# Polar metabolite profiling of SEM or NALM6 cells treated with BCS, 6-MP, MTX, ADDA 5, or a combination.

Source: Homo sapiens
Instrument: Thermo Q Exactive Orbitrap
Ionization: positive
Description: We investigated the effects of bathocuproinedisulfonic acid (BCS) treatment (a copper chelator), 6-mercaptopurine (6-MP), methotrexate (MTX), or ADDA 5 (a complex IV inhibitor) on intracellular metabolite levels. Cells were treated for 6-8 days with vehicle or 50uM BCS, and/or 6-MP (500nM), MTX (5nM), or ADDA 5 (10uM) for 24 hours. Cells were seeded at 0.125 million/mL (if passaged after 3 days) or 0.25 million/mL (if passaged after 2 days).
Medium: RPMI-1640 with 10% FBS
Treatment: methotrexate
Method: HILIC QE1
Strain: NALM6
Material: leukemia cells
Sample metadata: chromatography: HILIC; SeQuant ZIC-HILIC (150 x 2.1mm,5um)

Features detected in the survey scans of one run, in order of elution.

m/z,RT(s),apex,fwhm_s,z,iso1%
248.040,716,1.5e5,15,-,-
564.997,716,1.4e5,18,-,-
527.941,716,1.2e5,18,-,-
522.987,716,1.0e5,20,-,-
329.004,716,7.3e4,24,-,-
246.001,716,6.9e4,31,-,-
386.069,716,6.7e4,6,-,-
448.232,716,6.7e4,73,-,-
345.049,716,6.6e4,8,-,-
477.082,716,6.2e4,41,-,-
159.076,716,6.1e4,55,-,-
788.613,716,5.3e4,19,-,-
151.021,716,5.1e4,16,-,-
710.220,717,3.9e5,13,-,-
284.069,717,2.6e5,19,-,-
828.255,717,2.5e5,24,-,-
176.139,717,2.4e5,28,-,-
112.050,717,1.8e5,33,-,-
507.960,717,1.5e5,11,-,-
710.507,717,1.2e5,24,-,-
368.164,717,8.7e4,137,-,-
364.087,717,8.6e4,20,-,-
456.231,717,6.9e4,212,-,-
211.071,717,6.6e4,101,-,-
135.055,717,5.6e4,68,-,-
710.078,719,5.3e5,8,-,-
709.934,719,4.5e5,13,-,-
438.220,719,3.0e5,228,-,-
828.088,719,2.4e5,23,-,-
568.032,719,1.7e5,18,-,-
621.318,719,1.6e5,28,-,-
621.569,719,1.6e5,39,-,-
360.055,719,1.5e5,23,-,-
392.082,719,1.4e5,15,-,-
712.362,719,1.3e5,44,-,-
507.109,719,1.2e5,34,-,-
493.094,719,1.1e5,52,-,-
324.058,719,7.0e4,23,-,-
301.089,719,6.9e4,34,-,-
386.012,719,6.9e4,10,-,-
680.479,719,6.8e4,93,-,-
340.087,719,5.7e4,11,-,-
404.025,721,1.5e5,24,-,-
286.248,721,1.1e5,240,-,-
321.044,721,1.0e5,37,-,-
203.066,721,7.1e4,62,-,-
705.938,721,7.1e4,8,-,-
332.060,721,5.7e4,13,-,-
163.133,721,5.4e4,13,-,-
168.029,721,5.1e4,34,-,-
229.118,721,5.1e4,15,-,-
292.150,721,4.6e4,24,-,-
402.087,722,5.7e5,20,-,-
161.092,722,5.8e4,36,-,-
407.042,724,3.2e5,20,-,-
485.053,724,1.0e5,20,-,-
164.084,724,6.8e4,36,-,-
172.060,724,5.2e4,13,-,-
306.092,725,7.2e5,13,1,11
328.074,725,5.2e5,11,-,-
263.087,725,3.0e5,15,-,-
415.008,725,6.2e4,18,-,-
330.336,725,6.1e4,124,-,-
211.169,725,5.8e4,24,-,-
425.043,727,1.1e5,10,-,-
464.080,727,6.7e4,11,-,-
403.061,729,4.0e5,15,1,18
480.098,729,2.9e5,23,-,-
640.044,729,2.5e5,16,-,-
520.104,729,2.1e5,21,-,-
453.954,729,1.8e5,23,-,-
407.985,729,1.6e5,24,-,-
536.006,729,1.6e5,39,-,-
463.070,729,1.0e5,21,-,-
344.048,729,1.0e5,11,-,-
403.090,729,9.0e4,13,-,-
189.159,730,2.2e5,23,-,-
125.084,732,8.5e5,8,-,-
124.082,732,4.9e5,26,-,-
124.083,732,4.4e5,11,-,-
85.039,732,3.3e5,20,-,-
124.093,732,2.6e5,11,-,-
124.095,732,8.5e4,23,-,-
157.060,732,5.7e4,26,-,-
151.050,732,5.0e4,11,-,-
301.055,734,7.7e4,23,-,-
623.443,734,7.7e4,21,-,-
468.097,734,6.0e4,18,-,-
154.990,734,5.4e4,26,-,-
123.091,734,5.4e4,28,-,-
397.202,734,5.0e4,13,-,-
444.379,735,3.2e5,279,-,-
424.101,735,2.0e5,11,-,-
428.384,735,1.4e5,217,-,-
343.147,735,8.4e4,203,-,-
712.504,735,8.0e4,11,-,-
431.384,735,6.2e4,82,-,-
337.087,735,5.6e4,11,-,-
498.108,735,5.6e4,11,-,-
377.082,735,5.4e4,20,-,-
